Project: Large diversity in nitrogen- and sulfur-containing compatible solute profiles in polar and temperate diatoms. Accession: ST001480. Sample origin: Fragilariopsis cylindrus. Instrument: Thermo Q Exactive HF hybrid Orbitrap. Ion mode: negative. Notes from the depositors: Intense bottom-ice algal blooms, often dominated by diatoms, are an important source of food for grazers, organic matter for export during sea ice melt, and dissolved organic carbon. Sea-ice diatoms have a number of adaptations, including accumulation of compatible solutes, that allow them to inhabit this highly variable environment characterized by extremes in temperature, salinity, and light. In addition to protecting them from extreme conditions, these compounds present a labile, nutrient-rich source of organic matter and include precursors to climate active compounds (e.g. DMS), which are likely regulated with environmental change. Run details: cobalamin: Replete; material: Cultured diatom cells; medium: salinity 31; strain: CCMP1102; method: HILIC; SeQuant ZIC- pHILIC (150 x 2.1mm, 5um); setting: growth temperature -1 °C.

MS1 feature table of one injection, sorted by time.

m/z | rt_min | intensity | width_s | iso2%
121.027 | 0.08 | 7.2e5 | 3 | -
100.039 | 0.08 | 6.2e5 | 3 | -
112.003 | 0.08 | 5.9e5 | 3 | -
71.013 | 0.08 | 5.6e5 | 3 | -
128.034 | 0.08 | 4.5e5 | 3 | -
141.020 | 0.08 | 3.8e5 | 3 | -
138.019 | 0.08 | 3.4e5 | 3 | -
73.016 | 0.08 | 2.7e5 | 5 | -
111.008 | 0.08 | 1.7e5 | 4 | -
88.003 | 0.10 | 7.1e5 | 4 | -
87.008 | 0.10 | 6.3e5 | 4 | -
112.998 | 0.10 | 5.3e5 | 22 | -
87.044 | 0.10 | 4.5e5 | 21 | -
99.008 | 0.10 | 3.4e5 | 4 | -
92.049 | 0.10 | 3.2e5 | 4 | -
101.023 | 0.10 | 2.4e5 | 5 | -
113.023 | 0.10 | 2.3e5 | 5 | -
60.016 | 0.10 | 2.2e5 | 7 | -
123.008 | 0.10 | 1.9e5 | 5 | -
100.925 | 0.10 | 1.5e5 | 11 | -
125.023 | 0.10 | 1.3e5 | 5 | -
127.003 | 0.10 | 8.5e4 | 5 | -
116.933 | 0.15 | 4.1e5 | 139 | -
146.024 | 0.15 | 9.7e4 | 8 | -
82.040 | 0.18 | 5.3e5 | 5 | -
81.045 | 0.18 | 3.2e5 | 6 | -
133.051 | 0.18 | 3.0e5 | 5 | -
138.910 | 0.18 | 2.7e5 | 47 | -
227.598 | 0.18 | 1.5e5 | 7 | -
325.185 | 0.19 | 2.5e5 | 30 | -
101.060 | 0.19 | 2.0e5 | 30 | -
164.035 | 0.19 | 1.4e5 | 24 | -
61.027 | 0.21 | 2.7e5 | 12 | -
61.036 | 0.24 | 3.0e5 | 55 | -
205.159 | 0.26 | 6.7e5 | 497 | -
61.115 | 0.26 | 5.9e5 | 9 | -
60.978 | 0.26 | 2.8e5 | 9 | -
60.957 | 0.26 | 2.8e5 | 10 | -
192.911 | 0.26 | 1.4e5 | 39 | -
283.637 | 0.26 | 1.4e5 | 15 | -
210.059 | 0.27 | 4.3e5 | 17 | -
60.979 | 0.27 | 3.0e5 | 13 | -
256.847 | 0.27 | 2.3e5 | 35 | -
61.003 | 0.27 | 2.2e5 | 17 | -
60.869 | 0.29 | 6.9e5 | 10 | -
61.115 | 0.30 | 7.1e5 | 15 | -
227.594 | 0.30 | 1.9e5 | 10 | -
162.066 | 0.30 | 1.5e5 | 8 | -
74.024 | 0.30 | 1.5e5 | 19 | -
227.201 | 0.30 | 1.4e5 | 67 | -
100.984 | 0.32 | 2.1e5 | 15 | -
61.027 | 0.34 | 3.2e5 | 22 | -
102.055 | 0.34 | 1.5e5 | 99 | -
154.087 | 0.34 | 1.5e5 | 12 | -
206.163 | 0.35 | 1.3e5 | 12 | -
60.869 | 0.37 | 7.6e5 | 18 | -
61.005 | 0.37 | 2.6e5 | 12 | -
60.981 | 0.37 | 2.4e5 | 11 | -
60.979 | 0.38 | 2.8e5 | 8 | -
80.011 | 0.38 | 1.3e5 | 14 | -
132.056 | 0.40 | 7.3e5 | 4 | -
82.040 | 0.40 | 7.3e5 | 4 | -
92.024 | 0.40 | 5.9e5 | 10 | -
120.056 | 0.40 | 4.8e5 | 9 | -
121.051 | 0.40 | 4.2e5 | 13 | -
136.051 | 0.40 | 3.4e5 | 17 | -
130.040 | 0.40 | 2.9e5 | 21 | -
110.035 | 0.40 | 2.8e5 | 12 | -
227.589 | 0.40 | 2.0e5 | 11 | -
138.066 | 0.40 | 2.0e5 | 17 | -
111.055 | 0.41 | 2.9e5 | 17 | -
134.035 | 0.41 | 2.7e5 | 24 | -
150.066 | 0.41 | 2.6e5 | 15 | -
171.067 | 0.41 | 2.5e5 | 17 | -
175.062 | 0.41 | 1.4e5 | 14 | -
195.905 | 0.45 | 3.2e5 | 47 | -
132.056 | 0.46 | 7.0e5 | 4 | -
145.051 | 0.46 | 6.9e5 | 11 | -
107.043 | 0.46 | 4.4e5 | 12 | -
133.051 | 0.46 | 3.6e5 | 20 | -
61.010 | 0.46 | 1.4e5 | 7 | -
111.019 | 0.46 | 1.3e5 | 11 | -
87.019 | 0.48 | 1.3e5 | 11 | -
61.004 | 0.49 | 2.3e5 | 21 | -
227.585 | 0.51 | 1.8e5 | 8 | -
60.979 | 0.53 | 2.0e5 | 12 | -
272.884 | 0.56 | 2.6e5 | 25 | -
115.075 | 0.57 | 1.7e5 | 40 | -
297.153 | 0.60 | 1.4e5 | 31 | -
60.869 | 0.62 | 7.2e5 | 9 | -
88.003 | 0.62 | 1.9e5 | 24 | -
123.901 | 0.62 | 1.0e5 | 8 | -
132.056 | 0.63 | 6.5e5 | 11 | -
178.902 | 0.63 | 2.0e5 | 41 | -
91.021 | 0.65 | 2.6e5 | 53 | -
90.970 | 0.65 | 1.1e5 | 12 | -
60.957 | 0.66 | 3.3e5 | 28 | -
239.140 | 0.66 | 1.2e5 | 29 | -
227.580 | 0.68 | 2.2e5 | 13 | -
87.008 | 0.70 | 1.4e5 | 8 | -
